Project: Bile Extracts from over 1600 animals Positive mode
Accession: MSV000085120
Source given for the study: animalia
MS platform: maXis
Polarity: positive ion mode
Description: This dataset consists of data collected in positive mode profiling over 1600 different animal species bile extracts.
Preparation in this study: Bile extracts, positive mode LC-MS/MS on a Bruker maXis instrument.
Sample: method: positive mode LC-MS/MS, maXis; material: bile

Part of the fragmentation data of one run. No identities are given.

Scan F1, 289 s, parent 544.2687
105.0715 ... 26 / 242.0000 ... 37 / 279.2043 ... 27 / 322.2600 ... 26 / 423.2897 ... 23 / 439.3350 ... 24 / 524.2391 ... 27 / 526.2504 ... 65 / 527.2897 ... 32 / 538.2503 ... 28 / 539.6613 ... 24 / 541.2546 ... 25 / 542.2332 ... 26 / 544.2623 ... 999

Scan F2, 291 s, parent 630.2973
197.0444 ... 32 / 357.0555 ... 32 / 464.2729 ... 40 / 471.2705 ... 34 / 520.2341 ... 101 / 538.2462 ... 999 / 539.2529 ... 214 / 540.2449 ... 44 / 541.2501 ... 49 / 542.2476 ... 45 / 556.2617 ... 285 / 557.2834 ... 38 / 558.2612 ... 49 / 587.2417 ... 38

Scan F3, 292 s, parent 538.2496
126.0270 ... 32 / 149.1416 ... 25 / 170.0759 ... 21 / 321.2521 ... 20 / 502.1757 ... 32 / 502.2149 ... 67 / 503.2398 ... 47 / 504.2303 ... 27 / 520.1188 ... 21 / 520.2452 ... 195 / 521.2415 ... 70 / 521.2780 ... 46 / 523.2435 ... 30 / 538.2521 ... 999

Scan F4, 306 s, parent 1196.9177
390.4586 ... 31 / 414.2970 ... 999 / 415.2162 ... 49 / 415.2979 ... 287 / 416.3054 ... 63 / 429.2562 ... 31 / 432.3008 ... 100 / 476.2118 ... 32 / 544.2356 ... 32 / 545.2738 ... 37 / 805.5404 ... 30 / 805.6085 ... 42 / 806.6232 ... 36 / 1059.5422 ... 36

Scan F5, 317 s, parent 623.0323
289.9456 ... 77 / 331.9533 ... 132 / 351.9582 ... 96 / 393.9701 ... 239 / 413.9766 ... 164 / 415.9673 ... 157 / 455.9867 ... 191 / 457.9820 ... 72 / 475.9939 ... 271 / 477.9893 ... 402 / 540.0078 ... 999 / 541.0085 ... 136 / 558.0157 ... 329 / 623.0319 ... 929

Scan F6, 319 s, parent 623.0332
289.9426 ... 71 / 331.9503 ... 113 / 351.9613 ... 130 / 353.9569 ... 63 / 393.9704 ... 233 / 413.9781 ... 149 / 415.9704 ... 164 / 455.9875 ... 220 / 475.9947 ... 266 / 477.9913 ... 407 / 540.0051 ... 999 / 541.0115 ... 106 / 558.0157 ... 298 / 623.0325 ... 973

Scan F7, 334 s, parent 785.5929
136.1103 ... 43 / 149.1340 ... 41 / 184.0761 ... 999 / 185.0831 ... 73 / 201.1690 ... 103 / 203.1627 ... 44 / 221.1592 ... 51 / 257.2285 ... 76 / 357.1987 ... 48 / 357.2773 ... 747 / 358.2832 ... 221 / 467.2596 ... 51 / 520.3252 ... 44 / 713.3129 ... 51

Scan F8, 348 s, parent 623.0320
331.9517 ... 141 / 351.9625 ... 120 / 353.9567 ... 80 / 393.9684 ... 300 / 413.9761 ... 172 / 415.9714 ... 172 / 455.9882 ... 246 / 457.9901 ... 66 / 475.9973 ... 244 / 477.9877 ... 451 / 540.0060 ... 999 / 541.0081 ... 145 / 558.0152 ... 349 / 623.0329 ... 989

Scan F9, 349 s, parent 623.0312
331.9557 ... 122 / 351.9625 ... 70 / 353.9580 ... 70 / 393.9681 ... 282 / 413.9772 ... 221 / 415.9731 ... 181 / 455.9897 ... 207 / 457.9865 ... 91 / 475.9933 ... 291 / 477.9876 ... 451 / 540.0048 ... 999 / 541.0109 ... 138 / 558.0165 ... 300 / 623.0317 ... 918

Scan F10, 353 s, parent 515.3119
104.1107 ... 469 / 146.9839 ... 141 / 184.0729 ... 48 / 240.0976 ... 33 / 313.2739 ... 204 / 459.2464 ... 999 / 460.2532 ... 66 / 478.3341 ... 80 / 479.3334 ... 36

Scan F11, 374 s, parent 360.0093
123.1161 ... 387 / 126.0678 ... 999 / 135.0115 ... 435 / 135.1193 ... 365 / 138.0627 ... 607 / 139.0807 ... 526 / 140.0827 ... 408 / 163.1578 ... 521 / 175.1441 ... 419 / 300.9700 ... 403 / 313.2498 ... 403 / 358.2863 ... 370 / 358.3543 ... 467 / 358.3945 ... 414

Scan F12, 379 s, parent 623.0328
289.9459 ... 87 / 331.9544 ... 107 / 353.9606 ... 74 / 393.9692 ... 236 / 413.9775 ... 120 / 415.9704 ... 140 / 455.9898 ... 235 / 457.9852 ... 74 / 475.9908 ... 263 / 477.9899 ... 429 / 540.0040 ... 999 / 541.0113 ... 120 / 558.0185 ... 409 / 623.0333 ... 884

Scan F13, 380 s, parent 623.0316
289.9453 ... 96 / 331.9542 ... 114 / 351.9598 ... 122 / 393.9721 ... 314 / 413.9781 ... 181 / 415.9723 ... 147 / 455.9867 ... 221 / 457.9849 ... 95 / 475.9906 ... 272 / 477.9882 ... 458 / 540.0056 ... 999 / 541.0096 ... 169 / 558.0182 ... 425 / 623.0344 ... 921

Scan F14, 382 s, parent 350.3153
99.9901 ... 21 / 114.0676 ... 41 / 126.0662 ... 23 / 131.0037 ... 26 / 139.0785 ... 121 / 149.0237 ... 26 / 184.0761 ... 30 / 199.1579 ... 22 / 201.1707 ... 23 / 280.2989 ... 77 / 281.3087 ... 21 / 322.2983 ... 24 / 322.3244 ... 24 / 350.3156 ... 999

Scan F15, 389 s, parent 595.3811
127.0383 ... 9 / 155.0645 ... 8 / 171.0626 ... 7 / 184.0745 ... 13 / 215.9729 ... 7 / 220.9691 ... 7 / 241.2016 ... 10 / 246.1012 ... 7 / 262.0989 ... 7 / 287.1189 ... 9 / 287.1537 ... 8 / 297.2611 ... 7 / 593.4833 ... 7 / 595.3823 ... 999

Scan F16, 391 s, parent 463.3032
98.9896 ... 25 / 127.0418 ... 26 / 175.1511 ... 28 / 215.1769 ... 28 / 225.0422 ... 25 / 245.0214 ... 21 / 285.2807 ... 23 / 294.3181 ... 155 / 312.3252 ... 51 / 337.1645 ... 23 / 364.3183 ... 24 / 365.3463 ... 24 / 378.1768 ... 32 / 463.2982 ... 999

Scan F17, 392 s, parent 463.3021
155.0098 ... 50 / 294.3178 ... 999 / 295.3138 ... 42 / 312.3019 ... 77 / 312.3299 ... 244 / 337.1621 ... 52 / 392.2888 ... 131 / 448.3000 ... 42 / 463.3022 ... 778

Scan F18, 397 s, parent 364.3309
112.0894 ... 5 / 124.0542 ... 20 / 126.0696 ... 67 / 127.0672 ... 6 / 139.0772 ... 116 / 140.0847 ... 24 / 294.2571 ... 8 / 294.3156 ... 55 / 295.3242 ... 10 / 336.3407 ... 28 / 337.3349 ... 7 / 364.3309 ... 999

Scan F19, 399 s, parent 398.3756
110.0820 ... 55 / 110.1019 ... 124 / 122.0960 ... 210 / 163.0190 ... 137 / 181.0285 ... 82 / 313.2119 ... 47 / 321.2043 ... 60 / 331.2082 ... 82 / 337.1752 ... 46 / 337.2123 ... 61 / 339.2206 ... 301 / 340.2303 ... 126 / 357.2192 ... 119 / 398.3756 ... 999

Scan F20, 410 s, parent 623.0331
311.9507 ... 83 / 331.9532 ... 117 / 351.9581 ... 106 / 393.9721 ... 242 / 413.9741 ... 226 / 415.9754 ... 120 / 455.9869 ... 168 / 457.9831 ... 78 / 475.9955 ... 281 / 477.9855 ... 383 / 540.0063 ... 999 / 541.0049 ... 124 / 558.0166 ... 367 / 623.0364 ... 866

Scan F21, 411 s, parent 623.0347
269.9350 ... 72 / 331.9577 ... 158 / 351.9580 ... 109 / 393.9670 ... 244 / 413.9788 ... 175 / 415.9727 ... 232 / 455.9918 ... 235 / 457.9832 ... 72 / 475.9950 ... 247 / 477.9904 ... 402 / 540.0039 ... 999 / 541.0119 ... 151 / 558.0173 ... 328 / 623.0334 ... 874

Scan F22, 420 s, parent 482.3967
104.1137 ... 62 / 163.1509 ... 29 / 182.1216 ... 34 / 194.1204 ... 90 / 196.1350 ... 57 / 206.1163 ... 76 / 208.1325 ... 67 / 220.1271 ... 42 / 222.0318 ... 27 / 222.0696 ... 48 / 222.1491 ... 43 / 438.3295 ... 28 / 438.3986 ... 46 / 482.3987 ... 999

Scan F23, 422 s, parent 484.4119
125.1384 ... 27 / 182.1220 ... 39 / 194.1085 ... 45 / 196.1363 ... 110 / 206.1185 ... 83 / 208.1327 ... 124 / 209.1370 ... 66 / 222.0626 ... 67 / 319.1082 ... 36 / 412.3083 ... 33 / 438.4015 ... 56 / 482.2437 ... 30 / 482.3962 ... 788 / 484.4103 ... 999

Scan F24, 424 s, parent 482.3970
105.1201 ... 40 / 140.0772 ... 39 / 150.1260 ... 39 / 165.1616 ... 45 / 194.1177 ... 107 / 196.0938 ... 52 / 196.1338 ... 63 / 206.1208 ... 68 / 223.0666 ... 47 / 225.0452 ... 138 / 297.0561 ... 44 / 299.0614 ... 117 / 301.0383 ... 38 / 482.3984 ... 999

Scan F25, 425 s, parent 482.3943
137.1434 ... 54 / 147.1250 ... 44 / 194.1229 ... 51 / 196.1389 ... 90 / 206.1208 ... 57 / 215.1859 ... 42 / 216.9793 ... 61 / 225.0142 ... 47 / 225.0460 ... 41 / 226.0497 ... 42 / 299.0659 ... 42 / 438.3217 ... 40 / 438.4092 ... 67 / 482.4012 ... 999

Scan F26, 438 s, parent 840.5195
146.9529 ... 60 / 146.9814 ... 183 / 184.0771 ... 999 / 186.0809 ... 62 / 599.4952 ... 110 / 600.5223 ... 47 / 628.3812 ... 61 / 723.3663 ... 40 / 723.4805 ... 113 / 724.4963 ... 54 / 782.4308 ... 45 / 782.5278 ... 135 / 782.5695 ... 126 / 783.5616 ... 47

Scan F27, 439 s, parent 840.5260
146.9580 ... 80 / 146.9850 ... 212 / 184.0744 ... 999 / 185.0805 ... 67 / 599.4437 ... 72 / 599.5209 ... 125 / 600.4157 ... 55 / 600.5099 ... 110 / 657.5722 ... 48 / 723.5037 ... 153 / 724.4393 ... 48 / 724.4874 ... 87 / 782.5737 ... 251 / 783.5677 ... 79

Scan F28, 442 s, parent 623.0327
289.9435 ... 123 / 311.9502 ... 85 / 331.9553 ... 100 / 351.9591 ... 95 / 393.9679 ... 292 / 413.9802 ... 185 / 415.9731 ... 171 / 455.9839 ... 238 / 475.9923 ... 287 / 477.9888 ... 391 / 540.0043 ... 988 / 541.0090 ... 169 / 558.0152 ... 381 / 623.0349 ... 999

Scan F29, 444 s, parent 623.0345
287.9518 ... 85 / 289.9461 ... 123 / 331.9524 ... 147 / 351.9614 ... 144 / 393.9674 ... 244 / 413.9766 ... 159 / 415.9725 ... 212 / 455.9851 ... 310 / 475.9932 ... 239 / 477.9923 ... 491 / 540.0087 ... 999 / 541.0060 ... 186 / 558.0181 ... 419 / 623.0330 ... 898

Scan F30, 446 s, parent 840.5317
146.9860 ... 522 / 184.0309 ... 71 / 184.0754 ... 999 / 185.0766 ... 75 / 262.0467 ... 87 / 599.4990 ... 167 / 600.5079 ... 70 / 654.5564 ... 82 / 723.4843 ... 140 / 724.4904 ... 116 / 725.4980 ... 72 / 782.5017 ... 99 / 782.5723 ... 333 / 783.5726 ... 157
